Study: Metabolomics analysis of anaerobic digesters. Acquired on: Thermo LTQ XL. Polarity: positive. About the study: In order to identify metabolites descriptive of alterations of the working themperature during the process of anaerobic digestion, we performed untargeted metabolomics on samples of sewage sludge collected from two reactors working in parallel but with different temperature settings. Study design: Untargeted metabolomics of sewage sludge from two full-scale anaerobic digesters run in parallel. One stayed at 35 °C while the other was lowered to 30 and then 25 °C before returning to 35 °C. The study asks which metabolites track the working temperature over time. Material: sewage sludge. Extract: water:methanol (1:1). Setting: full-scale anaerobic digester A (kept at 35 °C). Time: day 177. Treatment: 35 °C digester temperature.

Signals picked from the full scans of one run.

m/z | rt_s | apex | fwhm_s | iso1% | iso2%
274.267 | 308 | 2.3e4 | 17 | - | -
364.091 | 308 | 7.3e3 | 26 | - | -
88.075 | 309 | 2.5e5 | 5 | - | -
104.992 | 309 | 2.1e4 | 13 | - | -
165.109 | 309 | 8.3e3 | 11 | - | -
144.982 | 311 | 3.8e5 | 13 | - | -
69.044 | 311 | 2.0e5 | 15 | - | -
80.993 | 311 | 1.2e4 | 28 | - | -
307.036 | 311 | 1.1e4 | 49 | - | -
162.946 | 312 | 2.1e4 | 24 | - | -
274.253 | 312 | 7.8e3 | 12 | - | -
105.042 | 313 | 1.7e4 | 13 | - | -
120.966 | 313 | 1.2e4 | 13 | - | -
112.048 | 313 | 1.1e4 | 17 | - | -
391.284 | 313 | 8.2e3 | 17 | - | -
512.415 | 313 | 8.1e3 | 15 | - | -
228.196 | 313 | 7.5e3 | 31 | - | -
206.024 | 313 | 7.5e3 | 29 | - | -
59.060 | 314 | 4.2e5 | 3 | - | -
113.071 | 314 | 9.7e3 | 18 | - | -
60.044 | 315 | 3.7e5 | 19 | - | -
88.075 | 315 | 2.5e5 | 12 | - | -
165.113 | 315 | 1.9e4 | 12 | - | -
163.017 | 315 | 1.7e4 | 30 | - | -
152.056 | 316 | 2.7e5 | 9 | - | -
275.271 | 316 | 1.0e4 | 19 | - | -
326.068 | 316 | 9.0e3 | 25 | - | -
103.945 | 316 | 7.9e3 | 11 | - | -
82.052 | 316 | 7.6e3 | 15 | - | -
287.117 | 317 | 1.2e5 | 186 | - | -
200.902 | 317 | 2.4e4 | 31 | - | -
113.054 | 317 | 1.8e4 | 15 | - | -
112.895 | 317 | 1.3e4 | 21 | - | -
103.955 | 317 | 1.3e4 | 11 | - | -
438.381 | 317 | 1.2e4 | 9 | - | -
103.946 | 317 | 9.4e3 | 11 | - | -
199.038 | 317 | 7.9e3 | 39 | - | -
124.087 | 317 | 7.9e3 | 11 | - | -
289.113 | 317 | 7.8e3 | 10 | - | -
146.980 | 318 | 1.3e5 | 90 | - | -
590.425 | 318 | 1.4e4 | 90 | 55 | -
181.028 | 319 | 1.8e4 | 5 | - | -
104.992 | 319 | 1.6e4 | 10 | - | -
145.985 | 319 | 1.3e4 | 11 | - | -
184.928 | 319 | 9.2e3 | 27 | - | -
164.110 | 319 | 4.2e5 | 43 | - | -
152.056 | 319 | 3.6e5 | 6 | - | -
118.086 | 319 | 2.2e4 | 5 | - | -
105.042 | 319 | 2.1e4 | 15 | - | -
268.097 | 319 | 2.0e4 | 8 | - | -
286.106 | 319 | 1.3e4 | 23 | - | -
348.036 | 319 | 1.0e4 | 15 | - | -
235.913 | 320 | 1.3e4 | 39 | - | -
274.289 | 320 | 1.1e4 | 14 | - | -
286.120 | 321 | 1.6e4 | 55 | - | -
288.118 | 321 | 1.3e4 | 18 | - | -
81.520 | 321 | 8.3e3 | 5 | - | -
453.354 | 322 | 7.5e3 | 5 | - | -
496.420 | 322 | 7.5e3 | 9 | - | -
274.238 | 323 | 9.2e3 | 16 | - | -
69.044 | 324 | 2.3e5 | 11 | - | -
60.044 | 325 | 3.2e5 | 5 | - | -
200.902 | 326 | 2.8e4 | 39 | - | -
83.060 | 326 | 2.6e4 | 66 | - | -
513.204 | 326 | 2.4e4 | 30 | - | -
165.113 | 326 | 2.1e4 | 5 | - | -
233.915 | 326 | 1.8e4 | 33 | - | -
274.284 | 326 | 1.2e4 | 14 | - | -
547.403 | 326 | 7.4e3 | 25 | - | -
81.988 | 327 | 5.8e4 | 44 | - | -
274.268 | 327 | 3.7e4 | 9 | - | -
419.277 | 327 | 9.5e3 | 14 | - | -
523.302 | 327 | 8.1e3 | 11 | - | -
276.281 | 328 | 2.5e4 | 15 | - | -
103.955 | 328 | 1.3e4 | 24 | - | -
81.044 | 328 | 1.2e4 | 37 | - | -
81.520 | 328 | 9.8e3 | 14 | - | -
229.101 | 329 | 2.4e4 | 39 | - | -
267.172 | 329 | 8.7e3 | 14 | - | -
453.327 | 330 | 1.5e4 | 18 | - | -
79.991 | 330 | 1.4e4 | 5 | - | -
339.141 | 330 | 8.2e3 | 33 | - | -
553.210 | 330 | 1.9e4 | 31 | - | -
288.110 | 331 | 6.5e4 | 103 | - | -
274.269 | 332 | 2.0e4 | 12 | - | -
389.062 | 332 | 1.6e4 | 23 | - | -
60.063 | 332 | 1.1e4 | 17 | - | -
495.194 | 332 | 1.0e4 | 31 | - | -
455.188 | 333 | 6.1e4 | 17 | - | -
140.001 | 333 | 3.0e4 | 35 | - | -
251.070 | 333 | 1.3e4 | 16 | - | -
470.369 | 334 | 8.1e3 | 11 | - | -
397.295 | 335 | 7.8e3 | 71 | - | -
69.044 | 337 | 2.1e5 | 5 | - | -
111.066 | 337 | 4.0e4 | 51 | - | -
266.054 | 337 | 3.8e4 | 22 | - | -
269.107 | 337 | 2.1e4 | 27 | - | -
456.191 | 337 | 1.4e4 | 11 | - | -
113.054 | 337 | 1.1e4 | 9 | - | -
79.990 | 337 | 8.2e3 | 7 | - | -
104.992 | 338 | 2.0e4 | 14 | - | -
120.966 | 338 | 1.7e4 | 9 | - | -
198.923 | 338 | 1.2e4 | 14 | - | -
112.048 | 338 | 8.1e3 | 10 | - | -
250.080 | 338 | 8.1e3 | 19 | - | -
166.974 | 339 | 1.5e4 | 10 | - | -
168.933 | 339 | 1.1e4 | 14 | - | -
105.042 | 339 | 1.8e4 | 26 | - | -
269.101 | 339 | 7.9e3 | 23 | - | -
453.312 | 339 | 7.7e3 | 5 | - | -
468.389 | 339 | 7.4e3 | 12 | - | -
69.044 | 340 | 1.9e5 | 12 | - | -
112.896 | 340 | 3.1e4 | 12 | - | -
246.243 | 340 | 1.3e4 | 16 | - | -
151.096 | 340 | 8.8e3 | 8 | - | -
124.087 | 340 | 8.1e3 | 6 | - | -
182.949 | 341 | 1.9e4 | 32 | - | -
371.052 | 342 | 2.0e4 | 24 | - | -
476.305 | 342 | 1.3e4 | 11 | - | -
268.104 | 343 | 2.5e5 | 38 | - | -
254.175 | 343 | 2.7e4 | 18 | - | -
286.108 | 343 | 1.6e4 | 7 | - | -
454.336 | 343 | 1.1e4 | 17 | - | -
408.368 | 343 | 9.4e3 | 8 | - | -
529.198 | 343 | 9.4e3 | 8 | - | -
66.149 | 343 | 8.3e3 | 129 | - | -
172.152 | 343 | 7.9e3 | 21 | - | -
336.199 | 343 | 7.7e3 | 13 | - | -
391.284 | 343 | 7.4e3 | 14 | - | -
491.299 | 344 | 3.4e5 | 14 | 23 | -
244.093 | 344 | 9.4e4 | 28 | - | -
181.028 | 344 | 2.4e4 | 26 | - | -
319.303 | 344 | 1.9e4 | 19 | - | -
300.965 | 344 | 1.2e4 | 38 | - | -
223.075 | 344 | 1.1e4 | 33 | - | -
459.351 | 344 | 1.1e4 | 42 | - | -
511.395 | 345 | 5.1e4 | 20 | - | -
165.113 | 345 | 2.2e4 | 14 | - | -
290.086 | 345 | 1.4e4 | 15 | - | -
308.058 | 345 | 7.3e3 | 12 | - | -
324.070 | 346 | 2.0e5 | 54 | 8 | 7
190.012 | 346 | 1.5e4 | 8 | - | -
286.150 | 346 | 1.2e4 | 16 | - | -
56.049 | 346 | 7.4e3 | 21 | - | -
318.300 | 347 | 8.8e4 | 30 | - | -
288.253 | 347 | 1.3e4 | 33 | - | -
98.919 | 347 | 9.4e3 | 41 | - | -
475.309 | 347 | 9.0e3 | 13 | - | -
475.339 | 347 | 8.9e3 | 7 | - | -
479.276 | 347 | 8.1e3 | 14 | - | -
214.989 | 347 | 7.9e3 | 25 | - | -
493.296 | 348 | 1.8e4 | 14 | 32 | -
512.399 | 348 | 1.5e4 | 18 | - | -
498.400 | 348 | 1.3e4 | 27 | - | -
306.060 | 349 | 7.2e4 | 27 | 12 | -
114.892 | 349 | 1.4e4 | 14 | - | -
325.073 | 350 | 1.9e4 | 8 | - | -
263.010 | 350 | 1.3e4 | 14 | - | -
245.096 | 350 | 1.2e4 | 19 | - | -
168.933 | 350 | 1.2e4 | 17 | - | -
493.306 | 350 | 1.1e4 | 7 | - | -
151.096 | 350 | 8.1e3 | 26 | - | -
435.250 | 350 | 7.8e3 | 8 | - | -
60.044 | 351 | 2.8e5 | 6 | - | -
184.928 | 351 | 1.4e4 | 22 | - | -
362.327 | 351 | 1.0e4 | 16 | - | -
102.074 | 351 | 7.5e3 | 8 | - | -
526.431 | 352 | 8.0e3 | 25 | - | -
288.117 | 352 | 7.4e3 | 16 | - | -
326.378 | 353 | 9.1e4 | 8 | 22 | -
101.071 | 354 | 2.5e5 | 23 | - | -
398.003 | 354 | 1.1e4 | 13 | - | -
207.159 | 354 | 9.9e3 | 41 | - | -
268.099 | 354 | 8.0e3 | 5 | - | -
60.044 | 355 | 2.2e5 | 5 | - | -
282.048 | 355 | 1.6e4 | 25 | - | -
64.015 | 356 | 4.1e5 | 9 | - | -
104.992 | 357 | 6.2e4 | 11 | - | -
112.895 | 357 | 4.8e4 | 25 | - | -
120.966 | 357 | 2.6e4 | 26 | - | -
96.921 | 357 | 2.3e4 | 11 | - | -
114.893 | 357 | 1.5e4 | 5 | - | -
244.263 | 357 | 1.2e4 | 28 | - | -
117.113 | 357 | 8.9e3 | 16 | - | -
60.044 | 358 | 2.6e5 | 5 | - | -
165.113 | 359 | 3.1e4 | 16 | - | -
199.180 | 359 | 8.5e3 | 56 | - | -
360.223 | 359 | 8.4e3 | 27 | - | -
547.402 | 359 | 8.1e3 | 7 | - | -
286.310 | 359 | 1.5e4 | 11 | - | -
164.106 | 359 | 7.4e3 | 10 | - | -
164.107 | 360 | 9.4e3 | 9 | - | -
113.071 | 361 | 8.3e3 | 66 | - | -
118.086 | 362 | 4.6e4 | 35 | - | -
356.352 | 362 | 1.4e4 | 25 | - | -
342.212 | 362 | 1.3e4 | 17 | - | -
198.922 | 362 | 9.5e3 | 10 | - | -
74.096 | 363 | 5.0e4 | 115 | - | -
356.389 | 363 | 2.2e4 | 6 | - | -
270.315 | 363 | 1.1e4 | 7 | - | -
139.914 | 363 | 8.7e3 | 26 | - | -
332.331 | 364 | 3.0e4 | 10 | - | -
268.104 | 364 | 2.9e4 | 6 | - | -
165.109 | 364 | 2.4e4 | 23 | - | -
455.350 | 364 | 9.1e3 | 14 | - | -
344.167 | 364 | 8.0e3 | 9 | - | -
290.274 | 365 | 2.0e4 | 14 | - | -
124.086 | 365 | 1.8e4 | 48 | - | -
113.071 | 365 | 1.0e4 | 18 | - | -
290.261 | 365 | 9.7e3 | 5 | - | -
452.395 | 367 | 8.0e3 | 15 | - | -
468.389 | 367 | 7.3e3 | 19 | - | -
304.300 | 368 | 1.6e5 | 8 | - | -
302.305 | 368 | 4.8e4 | 11 | 19 | -
96.922 | 368 | 1.7e4 | 16 | - | -
302.269 | 369 | 8.2e3 | 19 | - | -
274.237 | 369 | 1.5e4 | 34 | - | -
242.236 | 369 | 9.1e3 | 7 | - | -
305.303 | 370 | 2.5e4 | 8 | - | -
82.052 | 370 | 7.2e3 | 5 | - | -
101.071 | 371 | 4.0e5 | 17 | - | -
60.044 | 371 | 2.8e5 | 8 | - | -
288.289 | 371 | 9.7e3 | 16 | - | -
274.208 | 372 | 2.7e4 | 9 | - | -
274.339 | 372 | 2.5e4 | 6 | - | -
274.243 | 372 | 1.6e4 | 7 | - | -
124.095 | 372 | 9.6e3 | 14 | - | -
274.222 | 373 | 9.2e3 | 8 | - | -
274.339 | 374 | 2.2e4 | 13 | - | -
274.226 | 374 | 1.4e4 | 7 | - | -
114.091 | 374 | 1.2e4 | 14 | - | -
277.284 | 374 | 8.9e3 | 13 | - | -
274.265 | 375 | 1.0e5 | 14 | - | -
274.261 | 375 | 4.7e4 | 16 | - | -
274.243 | 375 | 2.0e4 | 20 | - | -
274.302 | 375 | 1.6e4 | 20 | - | -
81.988 | 376 | 1.3e4 | 14 | - | -
275.271 | 377 | 4.7e4 | 12 | - | -
112.888 | 377 | 1.3e4 | 22 | - | -
56.049 | 377 | 8.1e3 | 10 | - | -
112.050 | 377 | 8.0e3 | 8 | - | -
113.153 | 377 | 7.5e3 | 11 | - | -
406.202 | 378 | 6.4e4 | 53 | - | -
322.055 | 378 | 1.1e4 | 26 | - | -
378.321 | 378 | 7.8e3 | 11 | - | -
114.091 | 378 | 1.5e4 | 21 | - | -
274.209 | 378 | 1.4e4 | 13 | - | -
520.332 | 378 | 1.3e4 | 27 | - | -
274.310 | 378 | 1.2e4 | 10 | - | -
223.074 | 378 | 1.1e4 | 12 | - | -
275.331 | 378 | 7.5e3 | 17 | - | -
274.314 | 379 | 1.5e4 | 14 | - | -
114.893 | 379 | 1.0e4 | 13 | - | -
274.259 | 380 | 4.2e4 | 13 | 22 | -
60.044 | 381 | 2.9e5 | 14 | - | -
274.267 | 381 | 1.3e5 | 19 | 6 | -
300.289 | 381 | 6.8e4 | 13 | 24 | -
284.098 | 381 | 2.9e4 | 34 | - | -
358.343 | 381 | 2.7e4 | 9 | 24 | -
274.239 | 381 | 2.1e4 | 14 | - | -
526.430 | 381 | 8.6e3 | 17 | - | -
230.248 | 382 | 3.4e4 | 21 | - | -
274.253 | 382 | 2.9e4 | 9 | - | -
274.296 | 382 | 2.5e4 | 14 | - | -
274.294 | 382 | 2.4e4 | 12 | - | -
274.305 | 382 | 1.7e4 | 16 | - | -
368.425 | 383 | 5.3e4 | 11 | 28 | -
274.247 | 383 | 1.6e4 | 25 | - | -
262.238 | 383 | 9.8e3 | 14 | - | -
274.333 | 383 | 9.6e3 | 12 | - | -
260.258 | 383 | 9.5e3 | 24 | - | -
242.238 | 384 | 9.1e3 | 26 | - | -
274.281 | 385 | 1.9e5 | 16 | 6 | -
274.279 | 385 | 1.9e5 | 26 | 17 | -
274.268 | 385 | 1.7e5 | 6 | 25 | -
123.091 | 385 | 1.3e5 | 34 | - | -
407.206 | 385 | 2.0e4 | 32 | - | -
435.250 | 385 | 1.0e4 | 12 | - | -
231.251 | 385 | 8.5e3 | 10 | - | -
286.274 | 385 | 8.4e3 | 7 | - | -
567.329 | 385 | 8.0e3 | 11 | - | -
274.285 | 386 | 5.7e4 | 21 | 21 | -
369.428 | 386 | 1.3e4 | 6 | - | -
112.624 | 386 | 8.2e3 | 23 | - | -
272.258 | 387 | 2.8e4 | 18 | - | -
81.988 | 387 | 1.1e4 | 10 | - | -
276.277 | 387 | 1.6e4 | 11 | - | -
96.921 | 389 | 1.4e4 | 14 | - | -
83.060 | 389 | 1.2e4 | 27 | - | -
247.246 | 389 | 1.2e4 | 21 | - | -
547.402 | 389 | 8.0e3 | 13 | - | -
120.966 | 390 | 9.2e3 | 13 | - | -
195.122 | 390 | 9.2e3 | 45 | - | -
95.024 | 390 | 9.1e3 | 14 | - | -
312.362 | 390 | 8.5e3 | 9 | - | -
512.416 | 390 | 8.1e3 | 6 | - | -
330.311 | 391 | 1.3e4 | 14 | - | -
274.209 | 391 | 1.2e4 | 21 | - | -
111.066 | 391 | 1.2e4 | 29 | - | -
268.103 | 391 | 1.0e4 | 14 | - | -
274.307 | 391 | 1.0e4 | 9 | - | -
363.330 | 391 | 9.3e3 | 22 | - | -
60.044 | 392 | 2.9e5 | 5 | - | -
246.243 | 393 | 8.0e4 | 17 | - | -
258.242 | 393 | 1.5e4 | 14 | - | -
286.119 | 393 | 1.3e4 | 6 | - | -
131.162 | 393 | 7.9e3 | 8 | - | -
325.072 | 393 | 7.6e3 | 23 | - | -
284.331 | 394 | 2.1e4 | 10 | - | -
318.306 | 394 | 1.6e4 | 7 | - | -
258.279 | 395 | 1.9e4 | 9 | - | -
320.307 | 396 | 8.1e3 | 5 | - | -
79.989 | 397 | 3.1e5 | 15 | - | -
371.265 | 397 | 1.2e4 | 13 | - | -
452.395 | 397 | 7.3e3 | 5 | - | -
60.044 | 397 | 3.4e5 | 8 | - | -
242.284 | 397 | 1.2e5 | 43 | 17 | -
362.326 | 397 | 4.7e4 | 19 | - | -
96.921 | 397 | 1.2e4 | 10 | - | -
81.988 | 398 | 8.3e3 | 7 | - | -
260.222 | 399 | 8.8e3 | 28 | - | -
303.308 | 399 | 7.4e3 | 29 | - | -
564.358 | 400 | 1.4e4 | 16 | - | -
117.113 | 400 | 1.2e4 | 5 | - | -
124.087 | 400 | 1.1e4 | 11 | - | -
429.318 | 400 | 1.0e4 | 18 | - | -
330.336 | 401 | 3.7e4 | 34 | - | -
325.227 | 401 | 2.5e4 | 8 | - | -
124.094 | 401 | 1.1e4 | 45 | - | -
378.321 | 401 | 7.9e3 | 24 | - | -
225.135 | 401 | 7.3e3 | 11 | - | -
181.028 | 402 | 2.6e4 | 19 | - | -
81.044 | 402 | 1.4e4 | 11 | - | -
207.159 | 402 | 8.3e3 | 26 | - | -
276.277 | 402 | 7.3e3 | 5 | - | -
287.116 | 403 | 5.6e4 | 40 | - | -
526.430 | 403 | 9.8e3 | 44 | - | -
195.122 | 403 | 8.0e3 | 16 | - | -
105.042 | 403 | 7.7e3 | 26 | - | -
399.358 | 403 | 7.4e3 | 15 | - | -
118.086 | 404 | 6.9e4 | 31 | - | -
176.139 | 404 | 3.6e4 | 22 | - | -
328.321 | 404 | 2.6e4 | 36 | - | -
111.066 | 404 | 1.7e4 | 11 | - | -
344.167 | 404 | 1.0e4 | 12 | - | -
171.149 | 405 | 4.9e4 | 86 | - | -
228.268 | 405 | 3.3e4 | 8 | - | -
214.253 | 405 | 2.4e4 | 10 | - | -
153.090 | 405 | 9.1e3 | 21 | - | -
64.015 | 406 | 1.6e5 | 14 | - | -
218.211 | 406 | 6.0e4 | 15 | 11 | -
74.096 | 406 | 5.5e4 | 24 | - | -
358.368 | 406 | 2.3e4 | 34 | 30 | -
268.098 | 406 | 1.2e4 | 6 | - | -
326.067 | 406 | 1.1e4 | 20 | - | -
246.206 | 407 | 1.3e5 | 33 | - | -
165.109 | 407 | 4.4e4 | 22 | 10 | -
356.352 | 407 | 2.1e4 | 23 | - | -
435.251 | 407 | 1.3e4 | 14 | - | -
394.353 | 407 | 1.1e4 | 14 | - | -
459.350 | 407 | 1.1e4 | 37 | - | -
331.340 | 407 | 8.2e3 | 23 | - | -
225.054 | 407 | 7.5e3 | 26 | - | -
117.113 | 407 | 2.0e4 | 19 | - | -
83.060 | 407 | 1.2e4 | 7 | - | -
151.096 | 407 | 8.3e3 | 34 | - | -
262.201 | 408 | 1.2e4 | 33 | - | -
200.237 | 409 | 6.1e4 | 10 | 11 | -
287.116 | 409 | 4.5e4 | 5 | - | -
114.091 | 409 | 1.4e4 | 11 | - | -
96.921 | 409 | 1.3e4 | 26 | - | -
79.989 | 412 | 3.1e5 | 12 | - | -
372.347 | 412 | 1.6e4 | 27 | - | -
286.106 | 412 | 8.0e3 | 5 | - | -
60.044 | 413 | 3.0e5 | 6 | - | -
260.258 | 413 | 1.6e4 | 17 | - | -
247.209 | 415 | 2.2e4 | 23 | - | -
186.221 | 416 | 7.8e4 | 9 | - | -
287.116 | 416 | 4.7e4 | 7 | - | -
118.086 | 416 | 3.6e4 | 10 | - | -
611.355 | 416 | 8.4e3 | 8 | - | -
114.091 | 417 | 1.4e4 | 10 | - | -
95.060 | 417 | 8.2e3 | 20 | - | -
324.277 | 417 | 1.0e4 | 9 | - | -
60.044 | 418 | 3.8e5 | 7 | - | -
230.257 | 418 | 1.2e4 | 8 | - | -
105.042 | 418 | 9.3e3 | 20 | - | -
547.402 | 418 | 9.0e3 | 27 | - | -
123.091 | 419 | 3.1e5 | 30 | - | -
165.109 | 419 | 3.9e4 | 12 | - | -
608.384 | 419 | 1.8e4 | 11 | - | -
177.032 | 420 | 9.1e3 | 23 | - | -
394.352 | 420 | 8.9e3 | 16 | - | -
130.159 | 422 | 2.2e5 | 25 | - | -
378.321 | 422 | 1.2e4 | 29 | - | -
286.108 | 423 | 1.0e4 | 11 | - | -
302.269 | 423 | 8.8e3 | 13 | - | -
629.313 | 423 | 8.6e3 | 10 | - | -
188.201 | 423 | 8.4e3 | 7 | - | -
286.120 | 423 | 8.2e3 | 8 | - | -
